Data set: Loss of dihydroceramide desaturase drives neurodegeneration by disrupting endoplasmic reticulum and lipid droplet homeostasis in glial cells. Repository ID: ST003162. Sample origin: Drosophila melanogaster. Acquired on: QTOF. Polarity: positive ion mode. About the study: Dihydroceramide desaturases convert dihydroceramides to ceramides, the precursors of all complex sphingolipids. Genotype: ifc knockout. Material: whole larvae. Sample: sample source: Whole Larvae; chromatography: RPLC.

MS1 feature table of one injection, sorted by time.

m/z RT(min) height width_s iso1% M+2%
138.053 1.43 4.0e3 4 - -
205.068 1.43 2.8e3 4 - -
178.992 1.43 2.8e3 3 - -
180.002 1.43 2.4e3 5 - -
465.040 1.43 2.2e3 5 - -
568.162 1.43 1.9e3 4 - -
502.150 1.43 1.9e3 5 - -
178.023 1.43 1.9e3 5 - -
535.124 1.43 1.8e3 4 - -
201.963 1.43 1.6e3 6 - -
329.080 1.43 1.6e3 5 - -
223.946 1.43 1.4e3 5 - -
194.966 1.43 1.3e3 4 - -
284.098 1.43 1.3e3 7 - -
190.049 1.43 1.2e3 3 - -
334.209 1.43 1.2e3 5 - -
70.064 1.43 8.2e3 8 - -
193.005 1.43 5.3e3 3 - -
200.066 1.43 5.2e3 5 - -
213.075 1.43 5.1e3 7 - -
257.993 1.43 4.4e3 4 - -
208.980 1.43 3.5e3 3 - -
260.052 1.43 3.2e3 6 - -
191.982 1.43 3.1e3 4 - -
322.055 1.43 2.8e3 5 - -
230.964 1.43 2.6e3 4 - -
162.050 1.43 2.4e3 5 - -
244.078 1.43 2.3e3 6 - -
120.966 1.43 1.7e3 8 - -
209.012 1.43 1.5e3 5 - -
306.079 1.43 1.5e3 5 - -
384.151 1.43 1.4e3 3 - -
126.021 1.43 1.4e3 8 - -
223.971 1.43 1.3e3 3 - -
294.153 1.43 1.2e3 5 - -
192.038 1.44 4.8e3 4 - -
265.035 1.44 2.1e3 5 - -
133.059 1.44 2.1e3 9 - -
219.026 1.44 1.9e3 4 - -
249.060 1.44 1.7e3 4 - -
224.956 1.44 1.6e3 2 - -
152.055 1.44 1.6e3 5 - -
142.025 1.44 1.6e3 8 - -
208.050 1.44 1.4e3 6 - -
524.198 1.44 1.4e3 5 - -
209.995 1.44 1.3e3 3 - -
176.065 1.45 7.7e3 4 - -
216.014 1.45 7.4e3 7 - -
95.048 1.45 6.7e3 4 - -
147.044 1.45 5.7e3 6 - -
210.050 1.45 3.8e3 4 - -
98.059 1.45 3.2e3 8 - -
269.089 1.45 2.9e3 5 - -
208.012 1.45 2.8e3 3 - -
231.987 1.45 2.4e3 8 - -
246.938 1.45 2.2e3 4 - -
474.218 1.45 2.1e3 4 - -
112.051 1.45 1.9e3 5 - -
72.080 1.45 1.9e3 6 - -
345.059 1.45 1.9e3 6 - -
358.148 1.45 1.8e3 7 - -
88.039 1.45 1.3e3 8 - -
110.035 1.45 1.3e3 9 - -
349.230 1.45 1.2e3 6 - -
273.049 1.45 1.2e3 5 - -
77.038 1.46 8.5e3 10 9 -
133.032 1.46 7.0e3 5 - -
104.054 1.46 6.5e3 5 - -
347.119 1.46 4.3e3 8 - -
247.043 1.46 2.3e3 4 - -
69.069 1.46 2.2e3 7 - -
274.163 1.46 2.1e3 10 - -
243.051 1.46 1.3e3 4 - -
94.064 1.46 1.3e3 6 - -
107.049 1.47 6.1e3 6 - -
373.137 1.47 4.5e3 4 22 -
149.060 1.47 3.5e3 3 - -
56.049 1.47 3.2e3 6 - -
415.101 1.47 3.1e3 6 - -
175.000 1.47 2.3e3 5 - -
216.038 1.47 2.0e3 7 - -
215.139 1.47 1.8e3 6 - -
209.092 1.47 1.7e3 5 - -
263.015 1.47 1.4e3 5 - -
406.129 1.47 1.3e3 9 - -
131.051 1.48 8.2e3 8 - -
399.143 1.48 4.1e3 22 - -
146.059 1.48 3.9e3 6 - -
105.044 1.48 3.7e3 4 - -
144.079 1.48 2.8e3 6 - -
159.092 1.48 2.8e3 8 - -
200.953 1.48 2.6e3 5 - -
292.117 1.48 2.4e3 5 - -
194.945 1.48 2.4e3 3 - -
277.106 1.48 2.2e3 2 - -
88.021 1.48 2.1e3 3 - -
79.053 1.48 1.9e3 5 - -
227.138 1.48 1.8e3 17 - -
351.153 1.48 1.7e3 4 - -
159.111 1.48 1.6e3 8 - -
390.154 1.48 1.5e3 5 - -
216.084 1.48 1.4e3 2 - -
251.136 1.48 1.2e3 7 - -
135.002 1.48 4.1e3 4 - -
261.059 1.48 3.5e3 9 - -
162.997 1.48 3.5e3 4 - -
218.043 1.48 3.0e3 6 - -
178.971 1.48 2.5e3 4 - -
277.032 1.48 2.5e3 9 - -
213.122 1.48 2.3e3 12 - -
216.927 1.48 2.1e3 3 - -
245.096 1.48 2.0e3 8 - -
425.110 1.48 2.0e3 5 - -
263.137 1.48 1.8e3 5 - -
184.979 1.48 1.7e3 3 - -
101.108 1.48 1.4e3 7 - -
264.082 1.48 1.4e3 4 - -
368.180 1.48 1.3e3 3 - -
217.104 1.49 7.6e3 3 - -
173.078 1.49 6.6e3 4 12 -
377.145 1.49 4.8e3 8 25 -
202.107 1.49 2.6e3 9 - -
260.190 1.49 2.5e3 2 - -
150.976 1.49 2.4e3 4 - -
129.102 1.49 1.9e3 13 - -
94.043 1.49 1.9e3 14 - -
280.056 1.49 1.9e3 5 - -
216.060 1.49 1.6e3 7 - -
96.063 1.49 1.5e3 6 - -
239.149 1.49 1.5e3 2 - -
305.064 1.49 1.4e3 6 - -
362.037 1.49 1.3e3 2 - -
171.149 1.50 8.2e3 11 - -
151.096 1.50 4.0e3 8 - -
173.136 1.50 3.5e3 7 - -
327.191 1.50 3.3e3 8 30 -
89.059 1.50 2.6e3 9 - -
298.096 1.50 2.4e3 3 - -
189.052 1.50 2.0e3 8 - -
283.050 1.50 1.7e3 8 - -
267.108 1.50 1.3e3 3 - -
100.021 1.51 4.6e3 8 - -
246.177 1.51 2.5e3 5 - -
428.036 1.51 1.7e3 12 - -
109.064 1.52 2.8e3 12 - -
174.153 1.52 2.5e3 5 - -
401.144 1.52 1.8e3 6 - -
268.105 1.53 1.6e3 5 - -
158.090 1.54 6.9e3 6 - -
81.044 1.54 6.8e3 9 - -
98.060 1.54 2.4e3 6 - -
373.068 1.54 2.4e3 15 - -
111.055 1.55 4.6e3 16 - -
526.362 1.55 2.6e3 5 63 -
118.122 1.55 2.5e3 9 - -
207.058 1.55 2.0e3 2 - -
203.147 1.55 1.8e3 6 - -
80.050 1.55 1.4e3 5 - -
375.067 1.55 1.3e3 19 - -
260.071 1.55 1.3e3 3 - -
206.099 1.55 1.3e3 3 - -
599.390 1.56 2.0e3 4 - -
267.079 1.56 1.4e3 8 - -
122.096 1.57 3.9e3 5 - -
109.074 1.57 2.0e3 11 - -
152.070 1.57 1.8e3 11 - -
135.084 1.57 1.6e3 5 - -
220.935 1.57 1.4e3 8 - -
239.148 1.57 1.3e3 7 - -
217.105 1.58 4.0e3 5 - -
93.069 1.58 2.8e3 11 - -
236.052 1.58 2.4e3 5 - -
311.161 1.58 2.3e3 6 - -
243.103 1.58 1.9e3 4 - -
418.154 1.58 1.6e3 5 - -
442.290 1.58 1.6e3 4 - -
402.284 1.58 1.5e3 5 - -
101.074 1.58 1.3e3 4 - -
259.077 1.58 1.2e3 3 - -
92.058 1.58 3.2e3 5 - -
391.187 1.58 2.5e3 4 - -
123.091 1.58 1.8e3 5 - -
296.186 1.58 1.3e3 8 - -
359.104 1.59 7.3e3 5 18 18
260.187 1.59 6.3e3 4 - -
149.074 1.59 5.8e3 6 - -
422.184 1.59 5.0e3 7 32 -
279.138 1.59 4.9e3 7 23 -
85.101 1.59 4.0e3 6 - -
83.911 1.59 4.0e3 6 - -
298.098 1.59 2.6e3 5 - -
255.095 1.59 1.9e3 12 - -
120.054 1.59 1.7e3 5 - -
245.136 1.59 1.6e3 4 - -
191.083 1.59 1.5e3 10 - -
297.217 1.59 1.5e3 4 - -
201.110 1.59 1.5e3 5 - -
95.084 1.59 1.4e3 3 - -
374.253 1.59 1.3e3 4 - -
283.149 1.59 1.3e3 5 - -
